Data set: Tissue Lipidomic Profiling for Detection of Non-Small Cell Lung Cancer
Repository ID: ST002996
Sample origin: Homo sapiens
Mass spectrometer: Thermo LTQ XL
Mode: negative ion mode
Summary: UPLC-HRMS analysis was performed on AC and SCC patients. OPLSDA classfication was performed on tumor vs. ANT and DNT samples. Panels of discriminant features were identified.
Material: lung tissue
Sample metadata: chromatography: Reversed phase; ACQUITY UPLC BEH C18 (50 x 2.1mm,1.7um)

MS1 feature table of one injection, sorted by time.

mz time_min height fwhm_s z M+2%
117.019 5.84 1.0e5 41 - -
725.496 5.84 9.1e4 17 - -
189.007 5.84 8.8e4 64 - -
196.051 5.84 7.8e4 22 - -
189.030 5.84 6.8e4 18 - -
159.019 5.86 1.1e5 37 - -
162.981 5.86 7.4e4 21 - -
175.061 5.86 6.0e4 19 - -
126.018 5.86 5.9e4 19 - -
952.583 5.89 4.9e5 34 1 -
544.450 5.89 4.6e5 13 1 32
994.594 5.89 3.9e5 18 - -
779.533 5.89 3.4e5 11 1 -
882.578 5.89 3.0e5 12 1 -
572.473 5.89 2.2e5 10 - -
888.553 5.89 1.7e5 12 - -
926.567 5.89 1.7e5 11 - -
832.561 5.89 1.7e5 18 - -
804.539 5.89 8.7e4 11 - -
224.057 5.89 5.9e4 19 - -
823.551 5.92 6.8e5 14 - -
766.503 5.92 2.7e5 12 1 -
1021.613 5.92 2.1e5 13 - -
740.503 5.92 1.5e5 12 - -
754.520 5.92 1.5e5 24 - -
738.541 5.92 1.4e5 17 1 -
205.097 5.92 7.3e4 20 - -
938.570 5.92 5.9e4 16 - -
815.554 5.94 8.1e5 12 1 12
843.540 5.94 4.3e5 14 - -
818.516 5.94 4.0e5 12 - -
690.508 5.94 3.9e5 12 1 -
819.520 5.94 3.4e5 15 - -
1023.621 5.94 3.1e5 15 1 -
1035.619 5.94 2.4e5 20 1 -
794.557 5.94 1.6e5 18 - -
810.565 5.94 1.1e5 17 - -
918.564 5.94 1.1e5 11 - -
792.519 5.94 9.8e4 14 - -
708.492 5.94 9.4e4 7 - -
187.634 5.94 9.4e4 10 - -
131.070 5.94 7.7e4 11 - -
881.563 5.94 7.0e4 17 - -
340.130 5.94 6.8e4 13 - -
895.573 5.94 6.6e4 10 - -
187.144 5.94 6.2e4 9 - -
995.597 5.96 2.7e5 18 - -
764.558 5.96 1.9e5 13 1 -
830.545 5.96 1.9e5 13 1 -
186.893 5.96 1.3e5 13 - -
940.583 5.96 1.3e5 25 1 -
856.560 5.96 1.2e5 22 - -
879.551 5.96 9.9e4 12 - -
806.498 5.96 7.5e4 8 - -
874.576 5.96 6.8e4 10 - -
806.535 5.96 6.3e4 9 - -
715.494 5.96 5.7e4 5 - -
1000.604 5.98 6.3e5 15 1 -
869.556 5.98 5.8e5 12 1 -
742.502 5.98 1.1e5 21 - -
950.588 5.98 8.9e4 16 - -
896.556 5.98 7.9e4 20 - -
849.565 5.98 6.7e4 10 - -
737.539 6.00 2.4e5 18 - -
707.487 6.00 1.7e5 12 - -
782.534 6.00 1.6e5 20 - -
803.536 6.00 1.4e5 10 - -
791.593 6.00 1.4e5 13 1 -
897.552 6.00 1.3e5 12 - -
795.559 6.00 7.3e4 14 - -
208.026 6.00 6.7e4 28 - -
796.517 6.02 6.9e5 12 - -
1017.609 6.02 3.9e5 16 1 40
844.534 6.02 2.7e5 28 - -
814.562 6.02 2.3e5 26 - -
1020.610 6.02 2.2e5 24 - -
1049.636 6.02 1.1e5 19 1 -
959.591 6.02 9.9e4 18 - -
196.051 6.02 8.9e4 33 - -
742.541 6.02 8.2e4 18 - -
146.045 6.02 7.2e4 25 - -
966.599 6.02 6.4e4 29 - -
571.469 6.04 6.9e5 20 - -
1031.625 6.04 1.8e5 20 1 -
1043.625 6.04 1.2e5 13 1 -
206.046 6.04 7.5e4 32 - -
101.023 6.04 7.5e4 16 - -
878.547 6.04 7.3e4 15 - -
920.579 6.06 4.7e5 16 1 -
1107.678 6.06 3.5e5 15 1 28
572.463 6.06 3.2e5 9 1 -
700.492 6.06 3.2e5 13 1 -
1026.620 6.06 3.1e5 13 1 -
944.586 6.06 2.7e5 9 1 -
733.504 6.06 2.1e5 15 1 -
619.506 6.06 2.1e5 9 - -
860.611 6.06 1.9e5 10 1 -
768.518 6.06 1.4e5 27 - -
107.846 6.06 1.1e5 10 - -
226.036 6.06 9.4e4 19 - -
